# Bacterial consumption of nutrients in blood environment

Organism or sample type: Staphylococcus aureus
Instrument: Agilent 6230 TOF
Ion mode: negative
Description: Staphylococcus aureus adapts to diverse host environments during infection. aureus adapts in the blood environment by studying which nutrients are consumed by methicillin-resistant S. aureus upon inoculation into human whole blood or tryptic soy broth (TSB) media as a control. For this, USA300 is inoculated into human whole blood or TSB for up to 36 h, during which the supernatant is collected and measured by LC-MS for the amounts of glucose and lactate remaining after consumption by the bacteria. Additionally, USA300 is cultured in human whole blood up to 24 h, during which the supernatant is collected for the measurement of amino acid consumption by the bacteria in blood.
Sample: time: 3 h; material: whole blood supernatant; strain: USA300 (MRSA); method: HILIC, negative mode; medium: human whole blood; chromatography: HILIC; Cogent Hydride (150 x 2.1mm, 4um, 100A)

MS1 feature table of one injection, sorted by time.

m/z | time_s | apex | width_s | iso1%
88.004 | 294 | 8.8e3 | 82 | -
251.089 | 294 | 7.0e3 | 14 | -
440.118 | 295 | 1.6e4 | 23 | -
539.139 | 295 | 1.1e4 | 12 | -
271.954 | 295 | 1.0e4 | 26 | -
541.142 | 295 | 7.9e3 | 11 | -
379.152 | 295 | 6.5e3 | 14 | -
396.143 | 295 | 6.3e3 | 28 | -
276.919 | 296 | 2.1e4 | 7 | -
278.904 | 296 | 6.9e3 | 11 | -
224.047 | 296 | 6.4e3 | 5 | -
356.909 | 297 | 1.1e4 | 11 | -
339.056 | 297 | 8.4e3 | 17 | -
847.192 | 297 | 8.4e3 | 9 | -
117.018 | 297 | 7.2e3 | 142 | -
157.976 | 297 | 7.0e3 | 46 | -
320.916 | 297 | 6.9e3 | 10 | -
242.043 | 298 | 1.2e4 | 12 | -
889.590 | 298 | 9.5e3 | 13 | 72
1038.001 | 298 | 8.8e3 | 17 | -
138.863 | 298 | 8.0e3 | 10 | -
401.118 | 298 | 7.6e3 | 10 | -
294.913 | 299 | 3.3e4 | 10 | -
319.917 | 299 | 3.2e4 | 15 | -
362.101 | 299 | 2.9e4 | 12 | -
234.990 | 299 | 2.4e4 | 19 | -
779.206 | 299 | 2.4e4 | 10 | 36
317.921 | 299 | 2.4e4 | 21 | 28
665.212 | 299 | 1.9e4 | 11 | 35
281.026 | 299 | 1.5e4 | 9 | -
326.121 | 299 | 1.5e4 | 15 | -
461.212 | 299 | 1.5e4 | 9 | -
769.178 | 299 | 1.3e4 | 11 | -
240.938 | 299 | 1.1e4 | 23 | -
321.915 | 299 | 1.0e4 | 14 | -
316.075 | 299 | 1.0e4 | 5 | -
299.927 | 299 | 7.8e3 | 22 | -
763.185 | 299 | 7.6e3 | 10 | -
463.209 | 299 | 7.6e3 | 5 | -
878.191 | 299 | 7.3e3 | 9 | -
